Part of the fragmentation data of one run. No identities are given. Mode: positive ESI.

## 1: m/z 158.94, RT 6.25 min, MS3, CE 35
96.899,100
67.295,22
72.131,21
128.735,16
149.704,13
114.867,12

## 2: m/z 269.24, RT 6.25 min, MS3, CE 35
213.130,100
212.210,28
253.261,9

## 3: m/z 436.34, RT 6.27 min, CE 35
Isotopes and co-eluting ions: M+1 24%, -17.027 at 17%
391.056,100
390.370,6
427.208,4

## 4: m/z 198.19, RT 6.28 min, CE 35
156.869,100
180.103,96
97.050,61
111.081,52
113.890,49
82.982,46
107.015,39
99.999,36
120.933,32
95.032,30
81.052,29
142.024,22
170.009,22
151.818,22
163.154,17
135.030,16
125.154,15
86.091,11
92.976,11
124.025,10
174.873,9
71.983,5
109.847,5
116.047,5
68.954,5

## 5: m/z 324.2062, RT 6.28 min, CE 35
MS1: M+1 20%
269.215,100
268.228,23

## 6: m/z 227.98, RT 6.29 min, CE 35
186.933,100
199.212,28
209.995,12
200.211,11
211.114,10
183.182,6

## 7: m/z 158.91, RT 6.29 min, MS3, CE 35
96.891,100

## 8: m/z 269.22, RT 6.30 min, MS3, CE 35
213.144,100
212.034,32

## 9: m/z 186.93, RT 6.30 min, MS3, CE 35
145.917,100
142.816,27
124.845,26
114.808,19
96.789,9
163.909,5

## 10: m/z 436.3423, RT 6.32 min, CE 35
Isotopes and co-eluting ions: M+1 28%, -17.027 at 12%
391.116,100

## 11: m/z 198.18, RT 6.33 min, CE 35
97.035,100
82.985,81
121.019,63
170.062,53
92.928,52
128.080,47
94.951,47
180.051,47
68.942,45
107.030,45
86.020,44
151.978,38
125.062,35
80.935,35
110.947,31
78.883,25
142.008,19
139.133,16
181.204,13
71.009,13
137.179,10
168.172,10
135.171,10
140.933,8
122.940,6
189.013,6
71.988,6
88.043,4

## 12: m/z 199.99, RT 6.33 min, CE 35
158.933,100
182.071,19
96.013,9
129.884,6

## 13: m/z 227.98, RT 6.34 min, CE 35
186.958,100
182.107,31
199.128,28
211.113,14
209.990,11
183.133,6

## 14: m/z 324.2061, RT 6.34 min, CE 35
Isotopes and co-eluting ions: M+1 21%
269.147,100
268.117,21

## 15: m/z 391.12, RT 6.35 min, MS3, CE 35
278.973,100
149.016,83
260.394,43
166.946,31
223.780,27
259.697,16
117.050,14
234.484,7
318.686,6

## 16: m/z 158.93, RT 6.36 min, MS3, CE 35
96.840,100
114.787,24

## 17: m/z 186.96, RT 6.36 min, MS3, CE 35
145.873,100
114.883,39
124.810,38
142.890,27
163.798,15
96.910,6

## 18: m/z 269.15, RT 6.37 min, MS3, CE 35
213.054,100
212.056,28
253.231,11

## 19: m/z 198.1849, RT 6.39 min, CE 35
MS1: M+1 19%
96.889,100
180.069,74
82.912,71
128.085,55
163.207,50
181.166,44
124.979,43
110.860,35
94.940,35
170.049,34
92.980,33
121.001,32
113.977,31
100.028,25
81.033,21
71.958,21
78.943,20
154.168,20
108.942,16
91.044,15
125.909,14
135.096,14
68.891,13
106.923,8
138.912,6
141.842,5
66.945,5
153.164,5

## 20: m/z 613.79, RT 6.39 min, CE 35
567.802,100
480.012,88
595.938,54
558.313,30
596.837,20
297.198,16
164.004,13

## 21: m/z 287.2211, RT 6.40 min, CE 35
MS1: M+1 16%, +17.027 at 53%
198.986,100
224.873,85
269.225,75
240.995,56
246.116,47
232.077,41
96.992,33
278.219,26
260.210,22
182.979,21
163.099,21
231.008,20
281.112,19
212.106,15
270.190,14
222.848,13
242.293,12
214.995,11
227.275,9
122.146,8
209.198,8
259.199,8
158.133,8
105.026,6
251.261,6
124.977,5
160.950,5

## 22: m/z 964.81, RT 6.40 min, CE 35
935.411,100
952.107,77
946.669,68
902.799,42
847.163,30
877.569,20

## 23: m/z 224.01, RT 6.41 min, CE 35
182.920,100
207.131,36
206.066,28
178.047,11
179.982,5
195.979,5

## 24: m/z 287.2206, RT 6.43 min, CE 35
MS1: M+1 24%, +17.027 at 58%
269.312,100
225.011,86
223.260,67
278.321,40
214.170,29
247.160,28
241.033,25
199.138,23
270.043,21
186.999,20
217.024,19
111.078,18
143.052,17
255.977,17
244.062,13
214.845,10
174.835,9
227.777,8

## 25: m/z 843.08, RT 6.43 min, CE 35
806.999,100
630.399,81
608.633,31
671.541,21
564.334,18

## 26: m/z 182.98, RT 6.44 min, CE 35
141.841,100

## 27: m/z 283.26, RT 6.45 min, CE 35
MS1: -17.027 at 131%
265.223,100
247.276,24
176.895,7
149.170,6
267.157,5
95.075,5
157.036,5

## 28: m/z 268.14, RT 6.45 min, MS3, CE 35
212.052,100
252.156,6

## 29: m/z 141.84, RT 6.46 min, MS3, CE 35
97.835,100
113.815,8

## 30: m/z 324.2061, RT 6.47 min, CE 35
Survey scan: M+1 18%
268.133,100

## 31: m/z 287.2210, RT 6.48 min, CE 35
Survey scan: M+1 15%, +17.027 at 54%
269.122,100
225.148,61
243.140,28
199.079,26
206.990,18
231.184,18
259.295,17
128.063,13
222.895,12
245.919,9
119.972,9
243.890,9
208.997,8
270.261,7
130.016,7
186.855,7
242.207,7
255.312,7
212.121,5
271.156,5
182.024,5
247.060,5
189.006,4

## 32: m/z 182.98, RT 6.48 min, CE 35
141.829,100

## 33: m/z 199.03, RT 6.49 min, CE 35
180.926,100
155.071,81
158.028,39
83.039,25
163.128,25
97.014,22
171.093,20
110.890,18
107.001,17
140.083,15
120.971,12
113.884,11
153.013,10
71.082,10
79.071,9
99.935,9
128.054,8
124.941,8
90.965,8
80.904,7
69.056,7
135.131,7
83.944,6
94.936,6
92.951,6
126.064,6
123.138,5
109.109,5

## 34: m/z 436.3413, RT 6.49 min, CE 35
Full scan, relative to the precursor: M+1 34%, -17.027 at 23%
392.185,100
240.369,10

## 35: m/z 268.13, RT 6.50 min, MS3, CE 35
212.109,100
252.119,9

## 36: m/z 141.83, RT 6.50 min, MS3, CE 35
97.913,100
113.831,5

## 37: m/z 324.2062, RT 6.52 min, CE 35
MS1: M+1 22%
268.126,100

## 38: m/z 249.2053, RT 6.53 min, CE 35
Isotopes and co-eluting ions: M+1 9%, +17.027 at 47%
172.950,100
114.878,25
231.031,12
174.963,10
116.989,7
100.852,4

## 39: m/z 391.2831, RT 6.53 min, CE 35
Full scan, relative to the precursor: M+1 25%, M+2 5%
148.997,100
261.921,42
260.165,40
280.109,28
190.891,19
278.914,10

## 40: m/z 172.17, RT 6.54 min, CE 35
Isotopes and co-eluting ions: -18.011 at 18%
130.880,100
154.030,24
155.102,5

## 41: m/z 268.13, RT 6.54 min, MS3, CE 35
212.117,100
252.234,5

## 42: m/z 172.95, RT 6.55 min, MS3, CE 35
116.979,100
114.907,91
150.899,15
58.764,7

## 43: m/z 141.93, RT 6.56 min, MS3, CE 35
97.802,100
113.909,7

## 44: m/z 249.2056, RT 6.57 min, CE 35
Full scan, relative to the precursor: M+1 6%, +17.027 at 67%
172.874,100
114.980,37
116.980,10
133.061,10
174.941,9
113.954,6
180.149,6
220.942,4

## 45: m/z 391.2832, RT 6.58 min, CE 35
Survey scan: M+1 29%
279.997,100
148.917,91
261.753,65
149.894,62
166.924,36
279.029,19
356.170,13
230.102,13
260.959,11
374.234,10
183.096,8
377.024,7
347.260,7
211.068,7
350.931,6
168.077,4

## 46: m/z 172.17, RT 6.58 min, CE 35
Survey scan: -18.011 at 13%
130.944,100
154.093,12
130.070,9
155.057,6
162.917,4

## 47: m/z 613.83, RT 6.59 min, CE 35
532.086,100
576.050,18
586.047,16

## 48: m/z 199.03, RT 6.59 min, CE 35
155.146,100
181.103,81
158.035,52
82.872,35
106.979,22
96.950,21
110.982,20
171.164,17
163.101,14
121.036,14
125.064,13
81.037,13
95.065,12
128.140,10
123.009,10
134.967,7
114.025,7
112.057,7
92.983,6
67.077,5
139.052,5
156.156,5
108.086,4
160.967,4

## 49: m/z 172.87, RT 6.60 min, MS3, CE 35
116.993,100
115.024,82
78.347,61
101.050,22
75.523,14
58.809,12

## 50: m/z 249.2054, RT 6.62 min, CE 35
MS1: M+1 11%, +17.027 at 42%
172.902,100
114.978,26
230.926,18
174.899,10
117.013,10
202.935,5

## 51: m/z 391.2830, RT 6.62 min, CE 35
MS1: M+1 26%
148.889,100
278.906,49
166.873,42
280.038,30
150.057,13
261.937,12
167.978,10
336.261,10
260.870,9
375.304,4

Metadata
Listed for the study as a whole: food metagenome, blank sample
Mass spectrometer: LTQ-FT (Thermo Fisher Scientific)
Sample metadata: organism: food metagenome; food: Natto
Dataset: Untargeted metabolome analysis of foods using LC-MS (1)
